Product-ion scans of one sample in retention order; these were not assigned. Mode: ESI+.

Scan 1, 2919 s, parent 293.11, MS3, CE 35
275.1330 411
265.1651 702
263.0680 253
257.4094 81
251.2306 74
249.0724 350
247.1305 300
233.1881 59
229.2403 107
223.0414 107
221.1461 82
219.1734 119
209.1126 84
191.2237 96
183.0054 79
167.0586 995
149.0438 202
137.0836 65
120.9242 235
108.9440 999
106.9199 326
95.0985 70

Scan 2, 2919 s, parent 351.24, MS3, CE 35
333.2807 127
321.2053 999
315.2192 49
297.0129 32
207.0384 92

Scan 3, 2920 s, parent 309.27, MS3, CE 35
291.2505 213
249.2003 519
208.3010 930
207.1566 999

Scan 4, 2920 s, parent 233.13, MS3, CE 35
231.0678 338
218.2397 150
216.4851 178
206.0358 999
203.2394 29
167.8316 137

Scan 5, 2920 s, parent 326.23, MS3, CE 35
308.0511 104
298.2159 98
282.3350 28
280.2269 999
190.0087 40

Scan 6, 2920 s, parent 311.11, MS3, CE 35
293.1799 845
283.2231 760
253.2665 999
240.1099 408
237.2299 210
223.0484 310
165.2290 857
126.9197 334

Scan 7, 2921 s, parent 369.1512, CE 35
352.1496 53
351.2466 999
339.2519 145
321.1856 204
309.1577 200
279.2122 110
249.1786 24
206.8920 29

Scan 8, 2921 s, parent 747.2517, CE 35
729.1926 239
710.8817 50
693.0665 32
687.1639 208
669.3541 72
662.9482 26
584.8383 51
567.3839 23
401.2446 999
383.2698 43
365.2419 26
353.0493 30
335.2149 25
311.1539 54
281.2467 21
255.1463 28

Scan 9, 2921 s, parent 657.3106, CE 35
639.3387 484
638.4410 143
621.3275 999
620.7110 320
616.7260 84
603.5522 221
597.3166 137
559.3024 122
502.6832 167
483.9846 199
476.8011 143
455.0069 493
437.0291 532
425.1952 194
401.1974 175
390.7453 88
369.2285 126
349.4176 108
329.1176 94
310.9403 810
293.2078 268
205.0222 117

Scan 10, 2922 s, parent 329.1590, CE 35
311.0444 999
293.2446 210
283.3304 45
269.0271 93
252.7567 103
213.2418 79
192.1161 60
182.9391 343
166.8781 631
164.9548 32
149.0582 135
102.9909 24

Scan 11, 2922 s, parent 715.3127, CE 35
697.4092 436
696.6267 491
685.4459 25
684.6472 103
679.2599 363
670.5893 43
667.1562 32
655.2469 729
653.5082 67
637.3355 73
599.4256 55
595.3205 242
589.2556 81
553.3149 419
552.3731 100
551.1590 42
535.5839 115
493.1632 57
403.2748 131
369.1712 999

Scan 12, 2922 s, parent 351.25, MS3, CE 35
333.3198 30
321.2632 999
207.0694 23

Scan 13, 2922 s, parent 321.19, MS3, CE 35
207.3914 999
178.1252 129
136.5955 152

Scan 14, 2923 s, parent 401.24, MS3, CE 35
383.1656 999
371.0777 368
364.8696 126
352.9967 427
341.1531 781
335.1176 326
328.4703 34
323.1332 114
311.1707 449
308.9913 23
299.0882 159
280.9299 27
272.6584 28
238.9730 55

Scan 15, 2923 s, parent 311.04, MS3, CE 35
293.2633 999
283.1068 67
267.2101 112
263.0766 152
257.0922 277
207.0959 120
182.9336 153
173.0225 305
166.8803 108
165.0858 140
152.2168 131
126.9045 87
119.1304 273
111.0269 132

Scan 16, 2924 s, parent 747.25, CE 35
729.1857 269
711.1555 124
693.1458 29
687.1429 109
669.1096 36
651.4055 42
584.9711 71
566.9503 27
401.1232 999
383.2758 75
340.9880 41
335.0374 22
311.1349 28
281.0917 22
239.0933 28

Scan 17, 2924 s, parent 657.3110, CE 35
639.1843 454
621.2988 999
620.6953 48
609.1299 75
603.2307 83
597.1714 179
595.3848 111
566.8821 56
495.2020 122
458.8636 81
455.1049 610
437.1951 310
425.0684 121
418.9575 55
409.2634 41
400.8375 42
389.2188 81
329.0258 75
310.9775 678
293.0845 314
253.0771 128
234.9758 44

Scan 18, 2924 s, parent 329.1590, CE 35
322.7176 31
311.9067 62
311.1052 830
294.1043 29
293.2389 54
288.1249 33
284.8799 26
283.1833 242
262.7512 564
258.1787 32
257.1870 64
253.0493 69
251.0377 26
229.0493 72
184.8013 338
182.8136 56
169.1753 104
167.0268 999
165.1638 30
145.0948 92
111.0072 33
107.0502 54

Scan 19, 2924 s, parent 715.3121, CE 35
697.1540 473
687.3865 70
685.1934 171
679.6219 104
656.9199 26
655.1895 711
637.5467 31
589.7113 76
552.4794 96
459.0454 57
451.2709 258
401.1463 67
369.2980 999
313.2250 26

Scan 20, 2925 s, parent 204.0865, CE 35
187.1378 20
186.0244 381
167.9394 999
163.0671 23
162.0620 30
155.9955 210
149.9487 111
144.9192 33
143.9762 127
137.9063 369
126.9105 36
126.0196 200
114.0123 646
96.9756 31
95.9019 179

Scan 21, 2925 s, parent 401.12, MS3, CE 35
399.4653 22
383.2316 999
371.1858 332
365.3419 83
353.0009 356
341.0859 645
335.0956 131
323.0527 31
311.1255 342
309.0979 54
304.2509 113
299.2274 132
255.0513 62
195.0171 35

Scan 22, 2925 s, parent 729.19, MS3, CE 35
711.5862 38
710.7379 431
693.5057 55
651.3460 123
603.6141 62
597.1581 88
401.2506 999
365.3345 103

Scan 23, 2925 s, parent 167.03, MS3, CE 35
66.9742 999

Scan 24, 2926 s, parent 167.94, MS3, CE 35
149.9502 557
139.9449 90
138.0518 245
125.9416 999
109.9515 886
97.9343 85

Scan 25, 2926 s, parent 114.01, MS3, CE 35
95.9286 999

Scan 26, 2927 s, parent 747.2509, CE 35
729.1449 166
711.1319 168
687.1272 220
651.0394 22
601.6772 31
593.1450 48
584.9487 79
567.2042 50
401.1224 999
383.2800 34
341.0271 22

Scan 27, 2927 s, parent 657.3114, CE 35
639.4138 214
638.7095 429
621.3123 999
602.5847 40
597.3648 216
595.2939 47
553.5910 58
544.2176 84
528.3614 54
495.2782 182
493.3896 39
464.8233 50
455.0492 276
437.1574 333
419.1195 182
407.0626 77
385.1081 78
347.2444 80
310.8326 555
301.2237 36
293.0215 415
241.0521 62

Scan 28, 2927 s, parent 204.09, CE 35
186.0925 412
167.9021 999
162.1132 35
155.9496 216
150.0199 105
144.8983 36
144.0182 136
137.9276 329
127.0061 44
125.9998 274
113.8847 727
110.0545 21
95.9107 155
67.8842 28

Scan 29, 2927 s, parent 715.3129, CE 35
685.0452 226
679.2885 87
671.4975 92
655.2265 167
623.4009 56
562.9648 49
525.7956 217
487.0115 168
462.4304 127
435.2225 33
398.0694 195
396.4040 82
369.1901 999

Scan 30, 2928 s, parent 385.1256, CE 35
367.7128 47
367.0385 999
349.1347 360
343.8450 33
339.3284 66
337.1911 64
336.2203 39
331.0497 80
324.9839 611
319.3187 31
313.1691 47
311.2998 42
307.1645 71
294.9866 666
284.3357 23
277.0108 703
264.9059 75
259.0395 115
257.1968 66
246.2323 32
229.1050 22
202.8713 49

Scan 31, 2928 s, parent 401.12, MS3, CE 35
383.3314 906
371.4325 203
370.8318 272
365.2228 101
352.9907 999
341.1205 237
335.0788 200
327.7375 74
311.1035 212
299.0156 53
280.9277 34
257.1695 49

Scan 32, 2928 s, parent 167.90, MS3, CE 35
149.9317 857
137.9581 339
126.9469 344
125.9644 968
109.9093 999
97.7267 58
68.9705 52

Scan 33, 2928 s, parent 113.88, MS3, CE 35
95.8905 999

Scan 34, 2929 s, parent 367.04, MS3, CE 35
349.0411 999
339.3418 46
336.9429 255
331.1952 81
324.5675 78
323.0880 33
319.0612 68
307.2057 99
301.1106 61
288.9313 23
282.9254 130
276.8327 76
241.1215 39
203.4012 49

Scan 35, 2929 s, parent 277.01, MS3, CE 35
258.9236 619
247.0816 999

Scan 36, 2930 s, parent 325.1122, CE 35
307.1248 167
294.8328 33
293.2481 20
289.0446 699
270.9456 215
269.1627 503
268.1422 999
258.8282 116
252.8943 84
246.9673 44
225.1155 28
223.1034 30
217.1423 23
212.1068 35
211.0814 29
162.8022 91
144.8488 52
126.9190 35

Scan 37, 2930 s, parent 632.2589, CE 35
614.2996 21
470.3135 999
452.3652 231

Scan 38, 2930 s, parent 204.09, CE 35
187.0869 20
186.0217 305
167.9194 999
162.9857 21
156.0907 216
149.9428 63
144.0034 117
138.0111 246
126.9651 40
125.9931 183
121.8545 21
113.9825 700
95.9180 167

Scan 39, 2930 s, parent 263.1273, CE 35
254.2361 75
246.0657 31
245.2051 478
242.2601 76
233.0751 136
227.1409 79
221.1499 32
217.1224 94
205.0430 380
203.1564 185
199.1868 26
173.0892 23
166.9658 153
165.0403 999
122.8906 53

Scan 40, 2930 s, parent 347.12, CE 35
330.2731 62
329.2270 999
319.2109 61
317.8268 44
310.9756 406
303.0052 48
301.1983 747
293.2820 96
285.0479 53
283.1094 102
275.1308 38
274.2046 66
270.2178 701
268.9283 44
265.1007 53
257.2257 75
242.9380 37
238.9502 29
228.9582 86
217.2503 36
187.9884 60
186.0923 28

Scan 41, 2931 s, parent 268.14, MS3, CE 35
252.3865 31
213.2499 31
212.1598 999

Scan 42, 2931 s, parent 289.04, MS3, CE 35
253.0929 527
228.5722 638
155.0143 437
150.4629 999

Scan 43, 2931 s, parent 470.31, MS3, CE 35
453.3699 246
452.2740 53
382.5440 32
371.2993 46
334.5220 52
308.2823 999
291.1619 64
290.2522 200
237.0326 61
220.1224 809
162.8650 79

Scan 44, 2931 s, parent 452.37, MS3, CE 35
234.4525 834
233.2091 999
219.8326 539
144.4018 469

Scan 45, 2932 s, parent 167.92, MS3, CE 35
150.0355 696
139.9416 58
138.0533 240
126.8886 55
125.9657 999
122.0222 199
110.0077 905
98.0565 77
75.2728 32

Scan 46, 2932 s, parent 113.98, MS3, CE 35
96.0200 999

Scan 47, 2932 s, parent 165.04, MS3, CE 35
161.4870 129
123.0962 999

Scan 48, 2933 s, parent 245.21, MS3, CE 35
227.1060 999
216.9877 462
203.0996 252
199.0828 61
188.4439 200
187.2028 153
185.4280 141
183.1130 125
171.1418 179
162.9217 96
147.8303 329
147.0275 88
139.1208 96
116.8794 77
109.0975 102

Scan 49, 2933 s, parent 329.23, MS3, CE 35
311.2099 999
301.0368 146
293.1753 344
285.1888 162
283.1999 903
282.2775 49
281.2118 126
275.1200 60
269.1559 98
267.2979 94
264.9831 438
257.2714 201
252.0677 62
247.1518 54
244.1203 43
243.1475 103
237.4798 120
219.3987 41
214.3811 85
208.1098 117
186.1649 59
168.2731 54

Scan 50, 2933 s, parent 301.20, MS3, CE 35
283.2485 999
273.2720 173
265.0427 260
255.2848 44
246.9674 168
242.2772 88
225.2379 84
211.1173 263
208.2825 38
182.3090 32
129.9955 25
125.1095 38

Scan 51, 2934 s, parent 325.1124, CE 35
307.1765 180
288.9068 999
272.6946 21
271.0456 154
269.2389 382
268.1859 500
258.7083 79
253.0989 53
247.0172 23
229.0593 29
200.9419 45
198.9009 25
192.8256 39
162.9640 104
150.9030 25
144.9278 90
127.1682 22

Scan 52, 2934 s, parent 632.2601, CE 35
470.2913 999
452.3153 139

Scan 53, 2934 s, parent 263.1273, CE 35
245.0364 756
235.1381 77
233.0603 182
227.0833 122
217.1289 39
215.2031 35
209.1141 23
205.0360 262
202.9973 170
201.1268 58
199.1344 101
187.1432 42
185.1307 60
174.9629 34
173.1447 51
166.9247 144
165.0315 999
159.9734 41
159.0881 22
157.1646 29
147.0420 52
96.8650 71

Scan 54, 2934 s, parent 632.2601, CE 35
614.8686 23
471.3094 999
470.3694 455
453.3168 146
452.4249 52

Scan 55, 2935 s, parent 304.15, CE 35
300.7460 256
294.7184 723
288.8567 241
287.1375 866
273.2346 274
269.2007 999
261.1697 487
258.9857 155
257.7260 155
233.8870 657
232.0566 297
215.2332 394
175.1817 253
166.1582 352
129.0513 105

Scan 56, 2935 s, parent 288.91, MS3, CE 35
271.3681 399
253.0961 999
211.0758 329
146.9673 305

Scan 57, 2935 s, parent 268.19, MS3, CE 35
213.1509 27
212.0975 999

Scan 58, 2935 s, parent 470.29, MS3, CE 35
453.2754 368
333.2865 81
308.3531 672
291.2563 61
237.2610 99
220.0697 999
219.4095 87
206.8438 65
172.1114 110
163.1417 66
145.0504 40

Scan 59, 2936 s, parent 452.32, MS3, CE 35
382.1310 97
291.1166 202
290.2460 46
233.1061 439
220.2874 168
219.2305 999
163.0660 785

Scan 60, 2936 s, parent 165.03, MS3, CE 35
122.9068 999

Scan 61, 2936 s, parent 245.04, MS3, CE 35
227.2176 734
216.9787 506
209.1803 229
203.0819 999
201.9523 51
201.1493 38
199.0830 379
186.9696 37
185.1188 83
182.9651 106
181.3509 99
175.1207 784
173.1668 83
161.0229 80
159.1368 123
149.2125 95
125.1376 65
120.8413 99
95.0677 75

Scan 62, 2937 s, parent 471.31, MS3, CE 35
454.2570 490
453.4705 168
309.3674 999
308.5171 533
292.4003 215
291.3165 189
290.1860 87
238.0344 95
237.2032 46
235.1736 85
234.1931 74
221.1566 426
220.1954 294
162.9678 107

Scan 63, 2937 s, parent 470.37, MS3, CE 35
454.3695 324
453.3612 290
452.3314 213
423.5143 75
334.5812 216
309.1812 574
308.1420 999
292.3950 184
291.2474 262
290.1786 56
238.2093 111
237.1620 118
234.0490 117
221.0486 226
220.1891 815
193.0187 66
171.8026 49
163.9465 67
163.2707 68
144.8479 59

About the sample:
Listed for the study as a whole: food metagenome, blank sample
MS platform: LTQ-FT (Thermo Fisher Scientific)
Run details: food: Honey; organism: food metagenome
Study: Untargeted metabolome analysis of foods using LC-MS (1)
Accession: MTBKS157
